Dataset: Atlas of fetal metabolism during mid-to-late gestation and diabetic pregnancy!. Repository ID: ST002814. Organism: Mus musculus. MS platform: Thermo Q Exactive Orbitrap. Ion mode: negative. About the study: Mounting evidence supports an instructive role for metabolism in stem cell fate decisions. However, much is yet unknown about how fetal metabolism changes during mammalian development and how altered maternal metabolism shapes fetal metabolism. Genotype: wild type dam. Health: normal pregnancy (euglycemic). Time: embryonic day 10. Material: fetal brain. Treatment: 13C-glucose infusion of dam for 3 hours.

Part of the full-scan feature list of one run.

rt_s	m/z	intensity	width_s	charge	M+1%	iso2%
642	177.0218	5.2e4	17	-	-	-
642	360.0236	4.8e4	14	-	-	-
642	124.0060	4.0e4	24	-	-	-
642	271.9244	3.8e4	20	-	-	-
642	285.0386	3.0e4	17	-	-	-
642	86.0314	2.9e4	20	-	-	-
642	300.9500	2.7e4	20	-	-	-
642	113.0141	2.5e4	21	-	-	-
642	330.8915	2.4e4	17	-	-	-
642	526.9097	1.9e4	24	-	-	-
642	358.8573	1.1e4	81	-	-	-
642	224.9055	1.1e4	17	-	-	-
645	189.0395	5.9e4	21	-	-	-
645	187.0237	5.2e4	25	-	-	-
645	111.0186	2.9e4	95	-	-	-
645	372.9700	1.6e4	46	-	-	-
645	297.0457	1.5e4	14	-	-	-
645	113.0595	1.3e4	335	-	-	-
645	314.0183	1.2e4	32	-	-	-
645	125.0231	1.0e4	14	-	-	-
649	209.0083	1.8e5	18	-	-	-
649	262.0564	8.7e4	21	-	-	-
649	136.0140	3.8e4	21	-	-	-
649	155.0085	3.3e4	21	-	-	-
649	219.0503	3.0e4	24	-	-	-
649	237.0247	2.9e4	14	-	-	-
649	189.1236	2.3e4	21	-	-	-
649	96.9650	1.8e4	91	-	-	-
649	217.0346	1.8e4	38	-	-	-
649	604.0687	1.4e4	14	-	-	-
649	244.0586	8.5e3	14	-	-	-
652	254.9127	1.5e5	45	-	-	-
652	94.9916	6.4e4	79	-	-	-
652	157.0131	4.1e4	17	-	-	-
652	345.0082	1.4e4	32	-	-	-
652	341.9980	1.3e4	25	-	-	-
652	335.1008	1.3e4	46	-	-	-
652	408.8782	1.1e4	46	-	-	-
652	174.0396	1.1e4	31	-	-	-
652	276.8658	1.0e4	60	-	-	-
656	252.9238	2.2e5	49	-	-	-
656	330.9010	7.9e4	42	1	17	-
656	234.9130	7.4e4	46	-	-	-
656	354.0429	6.2e4	21	-	-	-
656	338.9881	5.2e4	60	1	22	-
656	312.8905	5.1e4	46	-	-	-
656	336.8869	4.7e4	56	-	-	-
656	238.9098	4.4e4	78	-	-	-
656	348.9115	4.2e4	49	-	-	-
656	276.8947	3.0e4	95	-	-	-
656	412.8818	2.8e4	42	-	-	-
656	270.9342	2.6e4	53	-	-	-
656	244.0457	2.3e4	25	-	-	-
656	294.9049	2.2e4	81	-	-	-
656	253.9232	2.1e4	49	-	-	-
656	184.0603	2.1e4	142	-	-	-
656	325.1836	2.0e4	342	-	-	-
656	267.0060	1.8e4	18	-	-	-
656	175.9455	1.8e4	63	-	-	-
656	262.9530	1.7e4	42	-	-	-
656	173.0443	1.6e4	122	-	-	-
656	426.8886	1.5e4	43	-	-	-
656	272.0885	1.3e4	14	-	-	-
656	454.8384	1.2e4	25	-	-	-
660	131.0813	2.7e5	24	1	5	-
660	481.9762	1.4e5	28	1	20	11
660	205.0344	1.0e5	24	-	-	-
660	183.0034	1.0e5	18	-	-	-
660	139.0136	8.4e4	18	-	-	-
660	251.0409	7.9e4	24	-	-	-
660	251.4692	6.9e4	28	2	27	-
660	305.0475	5.9e4	24	-	-	-
660	503.9440	3.9e4	28	1	36	-
660	154.9642	3.1e4	25	-	-	-
660	189.0721	2.8e4	24	-	-	-
660	251.0283	2.7e4	28	-	-	-
660	195.9913	2.7e4	39	-	-	-
660	370.9995	2.0e4	21	-	-	-
660	273.0229	2.0e4	21	-	-	-
660	227.0699	1.9e4	28	-	-	-
660	229.0589	1.7e4	21	-	-	-
660	434.8634	1.6e4	39	-	-	-
660	205.0500	1.5e4	24	-	-	-
660	260.4746	1.5e4	21	-	-	-
660	364.9830	1.3e4	25	-	-	-
660	402.0102	1.2e4	18	-	-	-
660	410.8795	1.1e4	88	-	-	-
660	291.0209	1.1e4	18	-	-	-
660	370.9871	9.3e3	14	-	-	-
660	330.8791	8.8e3	35	-	-	-
663	402.0550	1.1e5	18	-	-	-
663	182.8970	1.0e5	111	-	-	-
663	286.0677	6.5e4	14	-	-	-
663	139.9977	4.2e4	21	-	-	-
663	326.0600	2.2e4	18	-	-	-
663	428.0158	2.1e4	94	-	-	-
663	203.0186	1.9e4	28	-	-	-
663	434.8514	1.7e4	60	-	-	-
663	264.9747	1.5e4	28	-	-	-
663	177.0032	1.3e4	14	-	-	-
663	201.0759	1.1e4	280	-	-	-
663	358.8685	1.1e4	49	-	-	-
666	190.9484	2.1e4	28	-	-	-
666	94.9546	1.9e4	104	-	-	-
666	406.0339	1.9e4	67	-	-	-
666	300.4575	1.6e4	32	-	-	-
666	307.0793	1.1e4	46	-	-	-
666	207.0036	9.7e3	31	-	-	-
666	163.0238	9.5e3	25	-	-	-
666	449.9974	8.5e3	46	-	-	-
670	194.0289	1.1e5	39	-	-	-
670	422.0869	4.7e4	18	-	-	-
670	195.0325	3.9e4	39	-	-	-
670	294.9929	3.8e4	25	-	-	-
670	286.0127	3.4e4	84	-	-	-
670	166.9644	2.7e4	25	-	-	-
670	326.0422	2.3e4	14	-	-	-
670	424.0194	1.4e4	14	-	-	-
670	214.9261	1.1e4	53	-	-	-
670	94.9821	9.7e3	39	-	-	-
670	298.8773	9.4e3	46	-	-	-
673	464.0970	5.3e4	18	1	37	-
673	467.1072	3.2e4	18	-	-	-
673	370.0196	2.4e4	31	-	-	-
673	247.0454	1.9e4	32	-	-	-
673	248.0231	1.7e4	32	-	-	-
673	99.0074	1.5e4	46	-	-	-
673	230.9037	1.2e4	70	-	-	-
673	182.9435	1.2e4	97	-	-	-
673	396.8533	1.1e4	57	-	-	-
677	158.9428	1.1e5	81	-	-	-
677	94.9916	7.5e4	28	-	-	-
677	196.9280	4.5e4	74	-	-	-
677	198.0147	4.1e4	18	-	-	-
677	126.0295	2.0e4	25	-	-	-
677	294.8677	1.5e4	67	-	-	-
677	187.1194	1.3e4	18	-	-	-
677	309.0605	9.5e3	67	-	-	-
680	116.9816	3.8e4	28	-	-	-
680	216.9147	3.5e4	63	-	-	-
680	260.8919	3.3e4	71	-	-	-
680	411.0890	3.3e4	74	-	-	-
680	174.9169	2.6e4	81	-	-	-
680	189.0032	2.3e4	28	-	-	-
680	159.1127	2.3e4	18	-	-	-
680	139.0057	2.2e4	128	-	-	-
680	140.0704	2.2e4	177	-	-	-
680	274.9060	1.6e4	70	-	-	-
680	386.0334	1.5e4	28	-	-	-
680	138.9458	1.5e4	74	-	-	-
680	117.0394	1.5e4	349	-	-	-
680	279.0724	1.3e4	14	-	-	-
680	338.8692	1.2e4	49	-	-	-
680	185.0443	1.2e4	66	-	-	-
680	414.8507	1.0e4	49	-	-	-
680	172.0241	9.3e3	77	-	-	-
684	176.9410	8.5e4	77	1	14	15
684	278.8899	2.2e4	71	-	-	-
684	236.9208	1.8e4	74	-	-	-
684	156.0290	1.7e4	39	-	-	-
684	167.9431	1.5e4	71	-	-	-
684	330.0388	1.2e4	74	-	-	-
684	185.9410	1.2e4	57	-	-	-
688	182.8998	3.4e4	21	-	-	-
688	185.0278	2.9e4	46	-	-	-
688	95.0037	1.9e4	186	-	-	-
688	307.9946	1.4e4	60	-	-	-
691	579.0259	2.2e5	18	1	41	30
691	240.8702	1.6e5	21	-	-	-
691	238.8695	1.1e5	21	-	-	-
691	237.8706	1.1e5	21	-	-	-
691	234.8715	8.8e4	21	-	-	-
691	585.0460	7.4e4	18	1	27	19
691	242.8722	5.8e4	21	-	-	-
691	236.8695	5.5e4	21	-	-	-
691	582.0358	5.3e4	18	1	51	-
691	239.8708	5.2e4	28	-	-	-
691	162.8922	4.8e4	21	-	-	-
691	197.0082	4.4e4	21	-	-	-
691	159.8927	2.6e4	25	-	-	-
691	156.8937	2.6e4	21	-	-	-
691	160.8914	2.6e4	25	-	-	-
691	584.0425	2.5e4	18	-	-	-
691	214.9387	2.1e4	71	-	-	-
691	316.8472	2.0e4	28	-	-	-
691	318.8476	2.0e4	21	-	-	-
691	246.9293	1.8e4	46	-	-	-
691	158.8920	1.8e4	21	-	-	-
691	315.8479	1.8e4	21	-	-	-
691	161.8928	1.7e4	18	-	-	-
691	164.8943	1.7e4	18	-	-	-
691	316.8883	1.6e4	159	-	-	-
691	145.9486	1.6e4	77	-	-	-
691	289.0096	1.3e4	14	-	-	-
691	216.9338	1.0e4	28	-	-	-
695	173.0081	2.5e5	21	-	-	-
695	163.9978	3.4e4	21	-	-	-
695	127.0136	3.1e4	21	-	-	-
695	601.0093	2.2e4	18	-	-	-
695	274.8718	1.1e4	25	-	-	-
